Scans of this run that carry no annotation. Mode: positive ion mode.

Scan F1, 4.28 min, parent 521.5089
{"mass_to_charge": [144.062, 194.091, 200.913, 227.925, 247.945, 297.133, 361.995, 395.466, 404.969, 407.052, 442.481, 498.493, 499.000, 507.498],
 "intensity": [17, 20, 20, 17, 18, 20, 19, 18, 18, 25, 50, 29, 26, 100]}

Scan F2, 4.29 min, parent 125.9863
{"mass_to_charge": [84.960, 102.968, 105.039, 109.090, 113.057, 119.017],
 "intensity": [100, 12, 16, 9, 13, 9]}

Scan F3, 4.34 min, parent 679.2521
{"mass_to_charge": [100.989, 179.002, 245.007, 245.076, 337.107, 365.137, 366.141, 389.022, 428.080, 470.903, 481.122, 526.833, 565.029, 597.956],
 "intensity": [14, 13, 14, 17, 41, 100, 43, 13, 18, 16, 13, 12, 13, 26]}

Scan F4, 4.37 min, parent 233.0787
{"mass_to_charge": [95.055, 98.973, 105.035, 110.963, 112.992, 123.078, 153.055, 162.009, 162.967, 171.046, 185.034, 218.069, 223.058, 233.080],
 "intensity": [10, 9, 11, 11, 13, 10, 14, 10, 10, 13, 9, 10, 22, 100]}

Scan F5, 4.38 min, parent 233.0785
{"mass_to_charge": [88.954, 95.972, 107.084, 112.974, 163.026, 175.038, 179.002, 193.977, 196.929, 198.122, 205.148, 209.092, 210.954, 233.081],
 "intensity": [11, 6, 6, 6, 7, 6, 6, 7, 6, 8, 9, 10, 9, 100]}

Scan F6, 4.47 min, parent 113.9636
{"mass_to_charge": [88.024, 89.999, 90.944, 97.039, 104.008, 108.959, 113.962],
 "intensity": [19, 14, 14, 16, 17, 13, 100]}

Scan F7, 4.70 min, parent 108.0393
{"mass_to_charge": [77.919, 87.004, 93.019, 94.008, 95.010, 96.006],
 "intensity": [11, 100, 15, 19, 18, 14]}

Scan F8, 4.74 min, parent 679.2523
{"mass_to_charge": [116.996, 122.973, 179.002, 206.023, 230.858, 337.105, 343.093, 365.140, 366.142, 521.877, 526.502, 527.952, 545.601, 553.933],
 "intensity": [7, 7, 7, 10, 7, 91, 7, 100, 31, 7, 8, 8, 11, 8]}

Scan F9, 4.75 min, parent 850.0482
{"mass_to_charge": [216.955, 227.927, 228.911, 233.978, 245.935, 299.929, 360.892, 388.914, 563.964, 675.975, 694.007, 696.008, 808.003, 809.001],
 "intensity": [12, 23, 15, 14, 24, 17, 12, 12, 11, 23, 14, 12, 100, 23]}

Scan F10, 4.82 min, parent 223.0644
{"mass_to_charge": [107.049, 119.049, 149.025, 149.098, 152.943, 182.955, 190.999, 191.995, 195.036, 197.016, 207.036, 209.013, 212.948, 223.060],
 "intensity": [28, 33, 35, 33, 30, 29, 50, 32, 41, 55, 100, 74, 31, 98]}

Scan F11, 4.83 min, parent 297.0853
{"mass_to_charge": [105.037, 130.932, 148.902, 189.118, 194.997, 198.020, 248.874, 249.103, 257.245, 265.019, 267.001, 268.009, 281.021, 283.028],
 "intensity": [57, 45, 37, 35, 33, 44, 37, 42, 40, 48, 39, 41, 41, 100]}

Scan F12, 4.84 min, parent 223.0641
{"mass_to_charge": [84.960, 105.034, 107.037, 133.015, 136.927, 149.077, 163.971, 193.001, 196.048, 198.025, 206.966, 207.030, 209.017, 223.061],
 "intensity": [29, 38, 33, 30, 32, 29, 45, 39, 29, 55, 31, 37, 51, 100]}

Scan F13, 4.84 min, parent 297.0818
{"mass_to_charge": [160.992, 168.003, 175.979, 191.997, 195.007, 200.919, 207.026, 219.164, 248.987, 260.012, 267.001, 268.010, 281.045, 283.034],
 "intensity": [71, 67, 53, 57, 47, 49, 73, 48, 79, 58, 100, 47, 66, 64]}

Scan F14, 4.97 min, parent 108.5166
{"mass_to_charge": [81.070, 82.995, 87.004, 90.903, 96.010, 97.002, 100.943],
 "intensity": [9, 10, 100, 9, 55, 13, 7]}

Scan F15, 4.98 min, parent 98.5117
{"mass_to_charge": [77.998, 86.007, 87.004, 88.004, 88.026, 96.008, 97.008],
 "intensity": [43, 20, 73, 43, 38, 100, 21]}

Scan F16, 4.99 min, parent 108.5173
{"mass_to_charge": [78.000, 78.054, 87.003, 88.003, 96.010, 97.025, 98.940, 104.033, 105.009],
 "intensity": [23, 12, 80, 16, 100, 11, 9, 13, 12]}

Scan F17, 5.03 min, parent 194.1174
{"mass_to_charge": [98.979, 107.046, 108.853, 109.099, 109.969, 121.067, 135.043, 135.128, 136.052, 145.076, 151.981, 194.116],
 "intensity": [10, 7, 4, 8, 12, 12, 32, 4, 9, 9, 7, 100]}

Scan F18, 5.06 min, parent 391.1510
{"mass_to_charge": [119.089, 139.007, 139.985, 149.021, 150.063, 151.045, 165.004, 208.056, 212.969, 233.085, 257.082, 299.060, 310.842, 391.150],
 "intensity": [10, 10, 12, 15, 13, 10, 10, 12, 11, 15, 13, 12, 11, 100]}

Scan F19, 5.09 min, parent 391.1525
{"mass_to_charge": [121.025, 136.008, 160.976, 161.008, 193.004, 194.882, 200.938, 227.100, 247.018, 263.101, 286.049, 313.894, 337.104, 391.154],
 "intensity": [18, 15, 16, 19, 19, 19, 21, 26, 21, 19, 16, 16, 19, 100]}

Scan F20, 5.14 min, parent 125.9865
{"mass_to_charge": [75.011, 80.050, 84.959, 93.001, 97.033, 97.989, 102.974, 105.027, 110.977, 112.037, 115.027, 116.971, 117.936, 123.045],
 "intensity": [14, 10, 100, 12, 8, 12, 7, 14, 12, 5, 9, 16, 12, 12]}

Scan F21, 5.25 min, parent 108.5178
{"mass_to_charge": [77.999, 86.003, 87.004, 88.024, 90.899, 95.011, 96.008, 105.016],
 "intensity": [17, 18, 100, 26, 20, 44, 75, 21]}

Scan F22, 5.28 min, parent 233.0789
{"mass_to_charge": [81.070, 84.961, 95.085, 105.030, 106.036, 144.952, 171.948, 181.128, 195.949, 210.019, 212.152, 218.057, 224.775, 233.077],
 "intensity": [10, 13, 9, 15, 13, 8, 10, 9, 12, 12, 6, 8, 6, 100]}

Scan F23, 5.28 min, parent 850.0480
{"mass_to_charge": [99.988, 167.939, 245.936, 319.935, 429.939, 451.957, 466.700, 543.961, 675.987, 711.022, 757.073, 808.006, 808.997, 826.941],
 "intensity": [4, 4, 12, 11, 4, 4, 4, 8, 12, 5, 5, 100, 14, 5]}

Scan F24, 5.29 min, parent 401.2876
{"mass_to_charge": [105.035, 149.061, 149.866, 197.010, 202.974, 211.988, 222.981, 243.012, 259.136, 267.048, 302.916, 325.029, 399.072, 401.288],
 "intensity": [15, 30, 12, 10, 15, 13, 9, 12, 15, 10, 13, 15, 18, 100]}

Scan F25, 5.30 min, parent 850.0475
{"mass_to_charge": [105.037, 175.989, 212.916, 227.924, 245.935, 246.917, 247.931, 249.942, 319.953, 385.335, 451.961, 808.005, 809.013, 850.044],
 "intensity": [6, 11, 7, 6, 10, 7, 10, 5, 6, 6, 8, 100, 21, 15]}

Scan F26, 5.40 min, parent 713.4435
{"mass_to_charge": [89.060, 185.077, 221.079, 254.145, 271.918, 303.113, 349.821, 379.227, 435.224, 453.013, 460.214, 463.249, 552.998, 713.448],
 "intensity": [5, 5, 5, 5, 5, 5, 6, 6, 6, 7, 7, 7, 7, 100]}

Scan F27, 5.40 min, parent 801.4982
{"mass_to_charge": [89.062, 181.015, 199.104, 274.980, 303.140, 337.097, 357.145, 390.977, 402.020, 424.954, 490.050, 546.501, 547.164, 801.502],
 "intensity": [17, 18, 15, 17, 11, 10, 11, 10, 11, 10, 10, 10, 10, 100]}

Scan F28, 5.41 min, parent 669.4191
{"mass_to_charge": [121.101, 139.037, 165.026, 171.090, 183.092, 201.131, 230.111, 407.415, 463.055, 471.183, 518.086, 557.229, 666.474, 669.419],
 "intensity": [5, 5, 5, 5, 4, 4, 5, 4, 5, 5, 5, 5, 7, 100]}

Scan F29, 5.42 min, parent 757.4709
{"mass_to_charge": [171.026, 179.004, 214.902, 243.118, 335.092, 337.114, 405.262, 410.989, 419.231, 450.022, 539.046, 583.961, 699.384, 757.471],
 "intensity": [7, 7, 10, 8, 8, 7, 8, 7, 12, 8, 7, 8, 7, 100]}

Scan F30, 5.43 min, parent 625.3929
{"mass_to_charge": [160.991, 207.922, 229.922, 243.941, 267.949, 269.939, 309.952, 311.947, 455.997, 540.011, 558.020, 622.033, 623.030, 625.393],
 "intensity": [6, 5, 5, 6, 8, 12, 6, 6, 6, 7, 6, 63, 9, 100]}

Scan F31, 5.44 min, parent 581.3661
{"mass_to_charge": [82.943, 137.013, 142.058, 156.081, 220.005, 234.070, 235.059, 315.147, 328.094, 440.878, 462.901, 470.238, 579.330, 581.370],
 "intensity": [4, 4, 4, 4, 4, 5, 4, 4, 4, 4, 5, 5, 4, 100]}

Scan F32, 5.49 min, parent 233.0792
{"mass_to_charge": [84.954, 95.966, 102.943, 107.047, 114.963, 130.998, 132.926, 133.928, 138.993, 174.982, 197.011, 209.021, 224.112, 233.082],
 "intensity": [10, 11, 16, 17, 16, 11, 11, 29, 13, 18, 12, 16, 10, 100]}

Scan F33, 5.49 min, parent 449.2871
{"mass_to_charge": [95.048, 137.127, 153.026, 160.997, 161.990, 169.947, 184.111, 232.997, 234.832, 238.022, 260.945, 281.032, 345.192, 449.292],
 "intensity": [9, 9, 14, 11, 12, 9, 9, 12, 9, 11, 14, 15, 9, 100]}

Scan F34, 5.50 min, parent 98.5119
{"mass_to_charge": [82.995, 85.022, 87.005, 88.025, 95.013, 97.009],
 "intensity": [10, 11, 100, 18, 14, 48]}

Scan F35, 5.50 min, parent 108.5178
{"mass_to_charge": [78.000, 87.004, 93.021, 96.008, 96.054, 99.938, 105.035],
 "intensity": [15, 100, 20, 38, 12, 12, 25]}

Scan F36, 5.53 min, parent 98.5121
{"mass_to_charge": [76.019, 77.997, 82.998, 87.003, 87.023, 87.106, 88.003, 95.011, 96.009, 97.009],
 "intensity": [14, 22, 12, 100, 11, 9, 32, 22, 41, 56]}

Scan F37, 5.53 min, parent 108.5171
{"mass_to_charge": [87.003, 87.027, 95.968, 96.009, 96.037, 100.013],
 "intensity": [80, 46, 18, 100, 35, 29]}

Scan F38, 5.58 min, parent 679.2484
{"mass_to_charge": [89.058, 149.953, 153.053, 157.039, 270.827, 324.089, 331.215, 337.102, 358.920, 365.132, 366.145, 410.941, 473.264, 664.024],
 "intensity": [17, 16, 14, 16, 17, 15, 17, 33, 17, 100, 22, 15, 15, 19]}

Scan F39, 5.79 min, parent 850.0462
{"mass_to_charge": [200.986, 210.918, 227.921, 228.912, 243.932, 245.936, 246.919, 451.960, 563.965, 583.970, 675.978, 807.594, 808.002, 809.015],
 "intensity": [7, 6, 7, 6, 7, 16, 10, 6, 7, 7, 11, 6, 100, 17]}

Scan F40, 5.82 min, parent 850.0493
{"mass_to_charge": [197.007, 226.995, 228.910, 229.950, 245.940, 248.909, 543.947, 583.963, 655.981, 675.979, 787.933, 808.000, 808.999, 850.040],
 "intensity": [6, 6, 13, 7, 14, 6, 8, 7, 7, 6, 6, 100, 17, 9]}

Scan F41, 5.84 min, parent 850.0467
{"mass_to_charge": [185.951, 198.898, 227.925, 250.926, 344.996, 451.952, 471.954, 543.957, 583.980, 655.964, 675.979, 808.002, 809.006, 850.056],
 "intensity": [6, 5, 5, 5, 5, 4, 4, 9, 7, 7, 13, 100, 22, 7]}

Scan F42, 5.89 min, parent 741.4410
{"mass_to_charge": [80.949, 134.992, 135.043, 151.988, 155.029, 170.095, 227.091, 295.003, 315.156, 383.225, 464.260, 530.950, 738.502, 741.440],
 "intensity": [4, 4, 4, 4, 4, 4, 4, 4, 4, 4, 5, 6, 8, 100]}

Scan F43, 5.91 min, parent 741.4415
{"mass_to_charge": [117.071, 118.993, 139.038, 139.076, 171.061, 205.084, 228.098, 301.105, 309.947, 327.076, 637.025, 705.342, 738.496, 741.440],
 "intensity": [6, 6, 6, 8, 7, 6, 5, 8, 6, 7, 5, 5, 6, 100]}

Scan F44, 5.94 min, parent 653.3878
{"mass_to_charge": [95.087, 188.062, 192.892, 202.997, 211.980, 262.848, 337.107, 338.105, 439.538, 483.180, 541.263, 650.447, 651.428, 653.389],
 "intensity": [5, 4, 4, 4, 4, 4, 58, 13, 4, 4, 6, 9, 5, 100]}

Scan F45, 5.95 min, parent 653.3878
{"mass_to_charge": [97.101, 115.965, 126.062, 227.085, 288.933, 289.936, 337.106, 338.101, 339.111, 394.692, 411.133, 564.080, 650.439, 653.388],
 "intensity": [4, 4, 4, 4, 4, 3, 100, 17, 5, 4, 4, 4, 7, 90]}

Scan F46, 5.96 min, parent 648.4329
{"mass_to_charge": [121.065, 133.085, 135.080, 147.078, 183.060, 256.973, 260.993, 267.056, 278.223, 337.106, 338.100, 371.890, 631.393, 648.435],
 "intensity": [18, 16, 18, 9, 9, 9, 8, 11, 10, 100, 21, 9, 10, 29]}

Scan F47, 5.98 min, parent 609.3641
{"mass_to_charge": [88.048, 89.059, 114.016, 139.006, 155.070, 157.985, 183.086, 212.829, 354.899, 470.017, 476.744, 575.313, 606.431, 609.363],
 "intensity": [3, 3, 3, 3, 3, 3, 3, 4, 4, 3, 4, 4, 5, 100]}

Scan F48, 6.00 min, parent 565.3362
{"mass_to_charge": [84.953, 94.045, 129.022, 139.039, 160.990, 225.130, 260.206, 284.888, 375.072, 390.440, 413.957, 463.243, 546.963, 565.339],
 "intensity": [7, 6, 9, 12, 7, 9, 7, 7, 7, 8, 7, 7, 6, 100]}

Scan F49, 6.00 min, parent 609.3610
{"mass_to_charge": [118.094, 179.991, 184.075, 219.871, 268.922, 308.992, 315.155, 337.126, 391.166, 441.124, 442.797, 500.357, 545.711, 609.367],
 "intensity": [17, 17, 13, 12, 14, 13, 13, 15, 15, 17, 14, 17, 19, 100]}

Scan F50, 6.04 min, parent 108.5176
{"mass_to_charge": [78.000, 79.054, 87.005, 96.011, 97.009, 105.014, 105.038],
 "intensity": [23, 8, 100, 14, 13, 9, 13]}

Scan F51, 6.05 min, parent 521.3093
{"mass_to_charge": [80.943, 95.007, 95.030, 124.961, 133.087, 184.075, 228.907, 272.143, 320.933, 330.956, 337.104, 363.192, 519.334, 521.311],
 "intensity": [7, 10, 8, 7, 7, 11, 7, 7, 8, 11, 11, 9, 8, 100]}

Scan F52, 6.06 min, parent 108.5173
{"mass_to_charge": [77.998, 82.996, 86.006, 87.005, 94.010, 96.009, 98.017, 101.012, 104.038],
 "intensity": [15, 11, 11, 100, 4, 40, 14, 9, 16]}

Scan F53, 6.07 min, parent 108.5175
{"mass_to_charge": [78.001, 78.999, 86.009, 87.003, 90.900, 95.994, 97.013, 98.013, 105.012, 106.011],
 "intensity": [35, 15, 11, 100, 10, 12, 16, 13, 9, 12]}

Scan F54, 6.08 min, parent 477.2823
{"mass_to_charge": [105.030, 155.098, 160.992, 207.061, 208.136, 249.077, 258.996, 269.137, 299.066, 305.896, 398.941, 475.236, 475.299, 477.282],
 "intensity": [6, 6, 8, 5, 7, 7, 6, 6, 6, 6, 6, 6, 17, 100]}

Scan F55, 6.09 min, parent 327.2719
{"mass_to_charge": [77.006, 81.066, 95.014, 99.988, 108.972, 109.100, 125.131, 145.017, 158.966, 160.997, 193.004, 309.263, 325.193, 327.272],
 "intensity": [20, 12, 28, 13, 11, 12, 13, 13, 14, 15, 11, 18, 13, 100]}

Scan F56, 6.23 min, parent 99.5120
{"mass_to_charge": [77.998, 78.999, 83.996, 85.021, 87.004, 88.004, 88.997, 90.951, 96.009, 97.010],
 "intensity": [9, 16, 8, 9, 33, 29, 8, 3, 7, 100]}

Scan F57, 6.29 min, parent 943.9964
{"mass_to_charge": [91.116, 123.114, 271.010, 338.206, 362.843, 468.965, 475.671, 529.146, 555.059, 576.722, 677.008, 692.887, 738.562, 943.996],
 "intensity": [14, 17, 15, 15, 30, 16, 24, 18, 15, 27, 14, 20, 17, 100]}

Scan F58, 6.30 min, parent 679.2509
{"mass_to_charge": [115.960, 116.063, 151.108, 166.112, 210.044, 317.141, 331.103, 337.105, 365.099, 365.135, 365.305, 366.147, 434.994, 677.477],
 "intensity": [11, 12, 12, 12, 11, 13, 16, 100, 11, 81, 12, 16, 12, 22]}

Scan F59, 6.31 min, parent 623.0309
{"mass_to_charge": [212.916, 227.924, 246.928, 247.934, 289.942, 331.948, 334.931, 352.954, 393.970, 413.974, 475.996, 619.432, 620.440, 623.034],
 "intensity": [59, 39, 46, 42, 50, 58, 33, 35, 52, 24, 34, 43, 58, 100]}

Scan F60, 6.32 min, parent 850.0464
{"mass_to_charge": [97.054, 161.031, 177.093, 227.923, 238.952, 245.939, 246.921, 291.098, 319.929, 470.506, 523.952, 675.985, 808.003, 809.008],
 "intensity": [6, 6, 6, 7, 5, 13, 7, 6, 8, 7, 7, 7, 100, 23]}

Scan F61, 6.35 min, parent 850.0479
{"mass_to_charge": [175.990, 227.925, 228.911, 245.931, 424.773, 523.954, 543.942, 655.966, 675.977, 784.686, 808.000, 809.005, 810.033, 850.058],
 "intensity": [7, 11, 5, 6, 4, 5, 5, 7, 13, 5, 100, 30, 6, 12]}

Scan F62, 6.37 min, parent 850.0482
{"mass_to_charge": [125.990, 205.919, 230.924, 245.936, 247.934, 292.915, 359.955, 447.013, 543.959, 583.986, 803.387, 808.004, 808.996, 850.040],
 "intensity": [5, 6, 6, 7, 7, 6, 6, 5, 6, 7, 5, 100, 22, 11]}

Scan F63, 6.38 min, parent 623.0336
{"mass_to_charge": [149.061, 182.970, 212.912, 223.937, 227.923, 245.938, 288.934, 329.959, 331.953, 391.977, 393.973, 455.985, 476.006, 620.450],
 "intensity": [42, 29, 40, 31, 29, 39, 35, 37, 32, 31, 100, 58, 35, 31]}

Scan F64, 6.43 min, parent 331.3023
{"mass_to_charge": [75.030, 83.080, 93.074, 95.046, 105.033, 106.048, 145.098, 149.061, 151.098, 186.119, 201.857, 218.014, 313.295, 314.294],
 "intensity": [18, 17, 17, 14, 28, 14, 14, 100, 17, 15, 16, 19, 21, 19]}

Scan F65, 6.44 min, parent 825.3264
{"mass_to_charge": [105.069, 205.055, 337.104, 338.109, 391.154, 453.250, 489.070, 511.063, 511.133, 511.210, 512.214, 513.156, 513.207, 822.044],
 "intensity": [4, 3, 19, 5, 5, 2, 2, 3, 4, 100, 37, 3, 12, 3]}

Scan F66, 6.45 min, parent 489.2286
{"mass_to_charge": [79.054, 82.036, 83.048, 85.030, 93.071, 105.070, 106.073, 113.059, 119.048, 121.065, 149.024, 225.048, 249.113, 489.229],
 "intensity": [4, 2, 3, 5, 3, 100, 9, 2, 11, 3, 2, 2, 14, 2]}

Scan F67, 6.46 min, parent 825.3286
{"mass_to_charge": [133.090, 134.066, 337.105, 387.755, 391.152, 399.106, 460.256, 503.221, 511.209, 512.162, 512.209, 513.217, 752.126, 821.998],
 "intensity": [2, 2, 16, 3, 3, 2, 2, 2, 100, 3, 26, 9, 2, 2]}

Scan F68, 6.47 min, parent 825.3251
{"mass_to_charge": [119.049, 135.114, 335.228, 336.981, 337.107, 337.162, 338.120, 391.160, 511.158, 511.213, 512.209, 513.220, 801.033, 822.000],
 "intensity": [4, 3, 3, 3, 18, 4, 3, 5, 5, 100, 33, 7, 3, 6]}

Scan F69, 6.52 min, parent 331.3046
{"mass_to_charge": [95.013, 107.056, 107.080, 148.897, 149.061, 171.994, 203.873, 221.971, 227.080, 235.164, 270.098, 309.904, 314.291, 329.271],
 "intensity": [8, 9, 10, 13, 100, 15, 11, 15, 9, 9, 14, 10, 10, 14]}

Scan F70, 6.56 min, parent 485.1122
{"mass_to_charge": [77.040, 80.919, 131.068, 160.004, 209.036, 211.005, 230.990, 242.870, 247.102, 268.824, 301.062, 322.953, 373.113, 485.119],
 "intensity": [7, 11, 9, 7, 9, 9, 8, 9, 9, 14, 7, 8, 9, 100]}

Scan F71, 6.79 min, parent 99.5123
{"mass_to_charge": [75.936, 78.108, 78.999, 79.997, 83.997, 84.994, 85.022, 87.960, 88.003, 93.001, 96.011, 96.126, 97.010, 98.004],
 "intensity": [8, 8, 10, 20, 12, 8, 10, 11, 64, 15, 11, 4, 100, 81]}

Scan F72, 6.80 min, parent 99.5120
{"mass_to_charge": [78.998, 79.996, 83.996, 86.991, 88.004, 89.001, 96.007, 96.940, 97.010, 97.073, 98.009],
 "intensity": [18, 7, 12, 6, 47, 27, 6, 5, 100, 10, 23]}

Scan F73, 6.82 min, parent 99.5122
{"mass_to_charge": [78.997, 79.016, 83.998, 84.945, 87.011, 88.005, 88.024, 89.002, 92.986, 93.002, 93.097, 94.025, 97.010, 98.007],
 "intensity": [16, 14, 9, 10, 8, 42, 11, 13, 7, 21, 3, 10, 100, 8]}

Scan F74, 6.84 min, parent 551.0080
{"mass_to_charge": [95.007, 113.059, 115.964, 117.961, 317.165, 337.114, 426.495, 433.968, 471.989, 480.986, 498.479, 527.999, 528.485, 536.996],
 "intensity": [43, 27, 100, 62, 29, 40, 35, 30, 50, 36, 37, 68, 44, 56]}

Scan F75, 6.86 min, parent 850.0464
{"mass_to_charge": [97.068, 175.986, 224.019, 227.923, 243.935, 246.921, 258.971, 319.931, 340.924, 451.960, 563.961, 675.972, 808.003, 809.002],
 "intensity": [5, 9, 5, 6, 5, 5, 5, 5, 5, 5, 6, 11, 100, 12]}

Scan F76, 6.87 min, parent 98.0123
{"mass_to_charge": [78.999, 87.003, 88.002, 95.012, 96.010, 98.014],
 "intensity": [14, 22, 100, 18, 16, 17]}

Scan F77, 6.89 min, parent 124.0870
{"mass_to_charge": [77.038, 84.041, 84.100, 108.063, 115.962, 116.968, 124.085],
 "intensity": [17, 12, 4, 12, 7, 10, 100]}

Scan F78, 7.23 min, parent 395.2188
{"mass_to_charge": [116.977, 130.952, 131.000, 133.973, 174.990, 189.007, 191.022, 193.014, 199.005, 313.168, 331.178, 333.173, 349.187, 367.201],
 "intensity": [27, 25, 60, 20, 61, 25, 21, 24, 29, 45, 80, 24, 64, 100]}

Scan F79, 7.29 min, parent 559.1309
{"mass_to_charge": [92.066, 120.094, 140.031, 173.978, 183.073, 225.051, 225.069, 228.876, 267.010, 357.073, 358.072, 372.054, 373.104, 559.130],
 "intensity": [10, 10, 12, 10, 9, 11, 19, 9, 9, 9, 10, 10, 11, 100]}

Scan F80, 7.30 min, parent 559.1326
{"mass_to_charge": [133.085, 166.987, 223.052, 225.050, 227.040, 251.908, 284.008, 301.068, 355.071, 356.080, 357.075, 373.099, 403.236, 559.131],
 "intensity": [4, 4, 5, 5, 12, 3, 3, 10, 4, 5, 11, 8, 4, 100]}

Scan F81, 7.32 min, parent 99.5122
{"mass_to_charge": [78.999, 80.000, 83.996, 86.939, 88.005, 89.002, 91.004, 96.984, 97.009, 97.126, 98.008],
 "intensity": [11, 5, 8, 5, 51, 11, 3, 4, 100, 4, 15]}

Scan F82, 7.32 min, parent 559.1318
{"mass_to_charge": [191.998, 210.042, 210.996, 225.047, 227.040, 229.016, 299.068, 300.061, 301.075, 337.108, 357.071, 373.114, 489.124, 559.131],
 "intensity": [2, 2, 2, 2, 3, 3, 2, 4, 3, 4, 5, 4, 3, 100]}

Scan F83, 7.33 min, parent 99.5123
{"mass_to_charge": [79.000, 79.996, 83.939, 84.945, 84.971, 88.004, 89.003, 91.003, 92.950, 94.000, 94.929, 96.010, 97.010, 98.007],
 "intensity": [15, 5, 4, 3, 4, 32, 9, 3, 4, 4, 4, 4, 100, 30]}

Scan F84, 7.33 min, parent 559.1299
{"mass_to_charge": [135.079, 161.009, 209.030, 223.059, 224.071, 225.042, 356.073, 357.068, 358.069, 373.108, 388.258, 440.806, 491.085, 559.131],
 "intensity": [5, 4, 7, 6, 7, 7, 6, 9, 5, 5, 5, 4, 5, 100]}

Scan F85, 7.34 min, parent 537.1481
{"mass_to_charge": [105.067, 223.061, 225.039, 248.989, 251.047, 267.000, 268.979, 284.033, 285.008, 299.060, 355.068, 356.070, 357.063, 371.109],
 "intensity": [15, 36, 46, 17, 15, 22, 28, 18, 20, 28, 100, 16, 23, 50]}

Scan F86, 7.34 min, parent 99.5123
{"mass_to_charge": [76.937, 78.999, 79.995, 83.049, 83.996, 87.957, 88.004, 88.099, 89.003, 92.949, 93.002, 97.009, 97.071, 98.003],
 "intensity": [3, 13, 3, 3, 4, 3, 45, 3, 7, 3, 5, 100, 4, 7]}

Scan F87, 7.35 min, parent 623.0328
{"mass_to_charge": [105.033, 186.965, 190.911, 212.919, 227.927, 243.945, 245.935, 246.919, 247.937, 248.922, 329.949, 332.941, 352.948, 393.968],
 "intensity": [23, 32, 23, 36, 67, 31, 100, 63, 44, 29, 26, 25, 33, 32]}

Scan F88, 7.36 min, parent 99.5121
{"mass_to_charge": [78.999, 87.007, 88.004, 89.005, 93.003, 97.009, 98.003],
 "intensity": [7, 2, 46, 8, 3, 100, 13]}

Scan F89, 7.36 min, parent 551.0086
{"mass_to_charge": [115.963, 117.959, 123.079, 125.989, 153.990, 202.988, 225.048, 229.921, 234.961, 371.094, 484.744, 528.477, 536.994, 537.960],
 "intensity": [100, 27, 17, 17, 18, 22, 28, 25, 19, 20, 23, 17, 37, 17]}

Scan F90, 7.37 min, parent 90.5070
{"mass_to_charge": [76.017, 78.092, 79.000, 87.004, 88.005, 89.002],
 "intensity": [21, 12, 58, 54, 100, 20]}

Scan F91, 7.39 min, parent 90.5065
{"mass_to_charge": [78.998, 84.942, 85.942, 88.005, 88.999],
 "intensity": [44, 6, 9, 100, 20]}

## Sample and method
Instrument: maXis
Run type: blank
Title: CMI - UVA Fecal Metabolomics 10.11.2018
